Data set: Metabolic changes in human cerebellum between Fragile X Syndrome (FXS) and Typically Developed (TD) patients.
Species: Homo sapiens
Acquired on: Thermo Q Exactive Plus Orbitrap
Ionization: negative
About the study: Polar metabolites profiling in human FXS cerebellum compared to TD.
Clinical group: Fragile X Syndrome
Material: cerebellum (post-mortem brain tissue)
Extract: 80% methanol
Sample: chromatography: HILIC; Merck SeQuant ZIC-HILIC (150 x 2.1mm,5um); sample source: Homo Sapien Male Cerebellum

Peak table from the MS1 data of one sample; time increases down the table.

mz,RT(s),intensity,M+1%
499.052,500,2.7e4,-
343.075,500,2.6e4,-
286.978,501,7.6e4,-
540.054,501,5.5e4,-
429.957,501,5.5e4,-
273.000,501,4.9e4,-
125.003,501,3.4e4,-
102.018,501,3.2e4,-
83.012,501,2.9e4,-
145.013,501,2.3e4,-
272.008,501,2.2e4,-
219.990,501,2.1e4,-
291.946,501,2.1e4,-
151.039,501,2.0e4,-
321.014,501,2.0e4,-
120.056,501,2.0e4,-
253.031,501,3.1e4,-
133.991,502,1.9e5,-
466.124,502,1.4e5,21
291.953,502,1.3e5,-
662.103,502,7.9e4,26
219.070,502,4.0e4,-
276.955,502,3.6e4,-
370.929,502,3.3e4,-
91.029,502,3.0e4,-
197.937,502,2.9e4,-
317.992,502,2.8e4,-
257.940,502,2.6e4,-
167.996,502,2.4e4,-
317.038,502,2.4e4,-
288.951,502,2.4e4,-
124.013,502,2.2e4,-
174.948,502,2.2e4,-
224.932,502,2.2e4,-
273.943,502,1.3e5,-
335.943,502,4.2e4,-
325.996,502,3.6e4,-
76.969,504,7.5e4,-
272.935,504,6.0e4,-
99.044,504,3.4e4,-
314.041,504,2.8e4,-
85.998,504,2.6e4,-
116.922,504,2.1e4,-
146.965,505,7.7e4,-
255.932,505,4.3e4,-
204.976,505,3.4e4,-
241.917,505,2.9e4,-
181.071,505,2.1e4,-
263.925,507,4.8e4,-
207.036,507,4.3e4,-
113.034,507,4.0e4,-
284.964,507,2.7e4,-
74.992,507,2.5e4,-
132.899,507,2.2e4,-
278.043,507,2.1e4,-
161.913,508,1.0e5,-
116.930,508,6.9e4,-
230.039,508,4.7e4,-
459.045,508,2.9e4,25
96.976,508,2.9e4,-
168.102,508,2.7e4,-
172.142,508,2.2e4,-
143.034,508,2.2e4,-
404.105,508,6.9e4,-
341.109,509,1.2e5,15
97.039,509,2.5e4,-
213.143,509,2.2e4,-
95.979,511,4.6e4,-
156.920,511,3.2e4,-
220.101,511,2.5e4,-
95.984,511,2.2e4,-
166.022,511,2.1e4,-
153.027,511,1.9e4,-
100.984,512,1.6e5,-
107.035,512,8.0e4,-
160.948,512,3.5e4,-
116.921,512,2.6e4,-
190.858,512,2.5e4,-
340.796,512,2.4e4,-
137.035,512,2.3e4,-
166.956,512,2.2e4,-
240.887,512,2.0e4,-
192.911,514,5.3e4,-
144.974,514,3.5e4,-
206.046,514,3.4e4,-
116.933,514,2.4e4,-
162.960,514,2.0e4,-
215.978,514,2.0e4,-
104.034,515,1.0e5,-
144.066,515,6.4e4,-
170.045,515,4.7e4,-
210.038,515,3.4e4,-
136.918,515,3.4e4,-
175.985,515,3.3e4,-
204.913,515,3.2e4,-
200.895,515,3.0e4,-
111.019,515,2.3e4,-
172.957,515,2.0e4,-
188.939,515,1.9e4,-
234.838,516,2.8e4,-
234.872,517,1.3e5,-
236.870,517,9.4e4,-
242.873,517,8.4e4,-
138.909,517,4.5e4,-
201.906,517,4.3e4,-
122.966,517,3.9e4,-
116.923,517,3.5e4,-
161.056,517,3.4e4,-
190.060,517,2.9e4,-
189.012,517,2.3e4,-
155.070,517,2.3e4,-
219.991,517,2.3e4,-
337.797,517,2.2e4,-
152.071,517,2.0e4,-
182.854,517,2.0e4,-
237.871,518,1.6e5,-
195.905,518,1.5e5,-
361.997,518,6.0e4,-
196.903,518,4.4e4,-
177.965,518,2.5e4,-
144.915,518,2.3e4,-
350.040,518,2.2e4,-
328.016,518,2.1e4,-
273.992,518,1.9e4,-
272.883,518,3.5e4,-
100.932,520,1.8e5,-
238.870,520,1.4e5,-
239.871,520,7.6e4,-
208.020,520,6.8e4,-
116.930,520,6.7e4,-
302.073,520,4.0e4,-
149.060,520,3.5e4,-
116.932,520,3.3e4,-
254.078,520,2.8e4,-
159.970,520,2.7e4,-
363.992,520,2.6e4,-
109.941,520,2.5e4,-
338.795,520,2.2e4,-
328.059,520,1.0e5,-
200.056,521,1.0e5,-
231.023,521,5.6e4,-
295.094,521,4.1e4,-
204.051,521,3.1e4,-
78.957,521,2.7e4,-
344.033,521,2.4e4,-
186.114,521,2.3e4,-
164.954,521,2.3e4,-
406.002,521,1.5e5,19
285.964,521,4.4e4,-
325.991,521,4.1e4,18
307.008,521,3.5e4,-
441.034,521,2.2e4,23
99.924,523,1.4e5,-
115.920,523,1.2e5,-
236.030,523,6.0e4,-
147.029,523,4.5e4,-
199.986,523,4.2e4,-
509.050,523,3.6e4,-
137.035,523,2.8e4,-
217.853,523,2.3e4,-
337.051,523,2.1e4,-
223.994,523,2.1e4,-
565.097,523,2.0e4,-
577.052,523,1.9e4,-
243.977,523,9.9e4,-
488.163,523,3.0e4,19
285.948,523,2.1e4,-
74.023,524,1.7e5,-
227.960,524,1.6e5,-
184.970,524,1.5e5,-
146.039,524,1.2e5,-
165.959,524,9.8e4,-
181.976,524,9.3e4,-
382.101,524,8.1e4,17
247.970,524,5.9e4,-
215.960,524,5.1e4,-
556.165,524,5.1e4,25
210.910,524,3.9e4,-
361.102,524,3.5e4,-
272.089,524,3.3e4,-
139.980,524,3.1e4,-
564.075,524,2.5e4,-
540.037,524,2.4e4,42
384.087,524,2.2e4,-
531.032,524,2.1e4,-
299.026,524,2.0e4,-
339.003,524,2.0e4,-
371.001,524,9.0e4,-
337.063,524,8.3e4,14
521.133,524,5.1e4,26
543.115,524,3.5e4,-
353.037,524,3.0e4,-
129.055,525,1.5e5,-
351.014,525,1.0e5,13
110.984,525,8.6e4,-
417.022,525,8.3e4,-
331.055,525,7.4e4,19
202.980,525,6.6e4,-
311.980,525,6.5e4,-
372.996,525,4.8e4,-
586.058,525,4.2e4,27
186.025,525,3.8e4,-
173.117,525,3.4e4,-
405.066,525,3.4e4,-
419.017,525,3.4e4,-
276.998,525,3.1e4,-
126.030,525,2.7e4,-
203.960,525,2.5e4,-
451.087,526,6.2e4,11
425.137,526,4.0e4,17
147.042,527,8.5e4,-
429.104,527,7.9e4,15
357.134,527,5.9e4,-
92.024,527,5.6e4,-
131.060,527,5.5e4,-
399.058,527,5.1e4,-
185.117,527,5.0e4,-
397.115,527,4.1e4,-
150.066,527,3.2e4,-
418.019,527,2.8e4,-
122.024,527,2.3e4,-
516.157,527,2.3e4,48
213.149,527,2.2e4,-
632.078,527,2.0e4,38
270.216,527,1.9e4,-
389.097,527,7.0e4,11
350.017,527,4.1e4,-
411.079,528,1.3e5,20
174.026,528,1.2e5,-
174.116,528,1.1e5,-
201.965,528,5.0e4,-
427.053,528,2.9e4,-
105.988,528,2.7e4,-
93.000,528,2.5e4,-
500.233,528,2.4e4,-
553.987,528,2.0e4,-
614.053,529,2.1e4,35
146.040,530,1.1e5,-
177.047,530,6.8e4,-
220.974,530,5.1e4,-
267.072,530,4.4e4,-
524.067,530,3.9e4,22
365.058,530,3.8e4,-
381.032,530,2.8e4,-
115.050,530,2.6e4,-
486.217,530,2.5e4,21
546.050,530,2.4e4,-
110.024,530,2.3e4,-
592.070,530,2.7e4,-
131.035,531,1.1e5,-
159.066,531,9.0e4,-
349.089,531,8.3e4,5
91.029,531,6.7e4,-
377.014,531,6.1e4,-
329.112,531,4.6e4,-
228.089,531,3.6e4,-
398.996,531,2.8e4,-
94.029,531,2.8e4,-
387.045,533,6.6e4,-
291.951,533,4.5e4,-
359.050,533,4.3e4,-
100.039,533,3.6e4,-
510.051,533,3.3e4,-
273.951,533,3.3e4,-
146.102,533,2.8e4,-
274.152,533,2.6e4,-
378.011,533,2.5e4,-
228.064,533,2.5e4,-
379.009,533,2.1e4,-
568.102,533,2.0e4,27
335.003,534,1.2e5,-
275.964,534,1.1e5,-
174.087,534,1.1e5,-
256.963,534,7.3e4,-
313.959,534,4.2e4,-
97.028,534,4.1e4,-
385.129,534,3.5e4,-
211.965,534,2.9e4,-
122.984,534,2.8e4,-
393.053,534,2.8e4,-
220.178,534,2.6e4,-
532.156,534,2.3e4,-
220.147,534,2.1e4,-
336.999,534,4.6e4,9
301.065,534,3.7e4,10
356.985,534,3.0e4,-
174.052,536,1.6e5,-
115.039,536,1.3e5,-
131.082,536,9.6e4,-
75.007,536,9.2e4,-
216.135,536,6.8e4,-
160.060,536,6.5e4,-
211.996,536,4.1e4,-
143.959,536,3.8e4,-
627.123,536,2.6e4,23
362.998,537,8.3e4,-
236.015,537,3.2e4,-
384.980,537,3.2e4,-
101.034,537,2.4e4,-
345.034,537,2.3e4,-
85.998,537,2.1e4,-
358.981,537,2.0e4,-
133.065,537,1.9e4,-
329.060,537,1.0e5,10
300.049,537,6.3e4,26
364.993,537,2.5e4,-
101.060,539,1.2e5,-
206.958,539,9.9e4,-
320.988,539,8.0e4,-
174.066,539,6.0e4,-
100.932,539,5.7e4,-
209.953,539,4.2e4,-
322.983,539,3.1e4,-
206.163,539,3.0e4,-
168.102,539,2.6e4,-
199.097,539,2.5e4,-
233.955,539,2.3e4,-
272.054,539,3.6e4,-
342.969,539,3.1e4,-
334.126,539,1.9e4,-
231.955,540,1.9e5,-
558.065,540,1.2e5,21
143.975,540,7.1e4,-
271.948,540,3.9e4,-
194.004,540,3.9e4,-
125.964,540,3.7e4,-
147.029,540,3.7e4,-
259.018,540,3.6e4,-
305.886,540,2.2e4,-
217.853,540,2.2e4,-
116.922,540,2.1e4,-
232.955,540,2.1e4,-
126.055,540,2.0e4,-
287.050,540,3.9e4,-
154.011,541,1.5e5,-
339.040,541,1.2e5,16
163.062,541,7.5e4,-
122.035,541,6.7e4,-
91.029,541,6.4e4,-
136.051,541,6.1e4,-
105.045,541,5.3e4,-
118.040,541,4.9e4,-
172.062,541,4.4e4,-
246.146,541,4.4e4,-
189.077,541,4.2e4,-
175.062,541,4.1e4,-
147.067,541,4.0e4,-
144.056,541,3.3e4,-
169.985,541,3.2e4,-
261.097,541,3.2e4,-
217.007,541,3.2e4,-
111.019,541,3.1e4,-
124.050,541,2.9e4,-
160.051,541,2.8e4,-
183.138,541,2.3e4,-
187.905,541,2.2e4,-
340.796,542,2.8e4,-
217.083,543,1.1e5,-
148.051,543,8.5e4,-
239.871,543,7.5e4,-
242.873,543,7.0e4,-
171.006,543,6.4e4,-
121.051,543,5.1e4,-
82.028,543,4.1e4,-
133.051,543,3.5e4,-
317.008,543,3.3e4,-
116.931,543,3.1e4,-
107.024,543,2.9e4,-
154.061,543,2.9e4,-
96.976,543,2.9e4,-
271.933,543,2.7e4,-
108.019,543,2.6e4,-
111.055,543,2.1e4,-
229.012,543,2.6e4,-
240.871,544,1.9e5,-
238.870,544,1.2e5,-
234.872,544,1.1e5,-
234.839,544,4.1e4,-
337.797,544,2.6e4,-
338.795,544,2.6e4,-
293.914,544,2.1e4,-
144.915,544,2.1e4,-
273.038,546,1.4e5,-
237.871,546,1.2e5,-
109.941,546,3.0e4,-
138.019,546,2.2e4,-
195.050,546,1.9e4,-
372.963,546,2.0e4,-
426.023,547,9.8e4,12
172.105,547,2.3e4,-
230.872,547,2.0e4,-
90.922,549,9.5e4,-
236.870,549,8.5e4,-
144.974,549,4.4e4,-
428.027,549,4.2e4,-
340.125,549,3.7e4,-
155.070,549,2.3e4,-
302.022,549,2.1e4,-
339.796,549,2.0e4,-
100.984,550,1.5e5,-
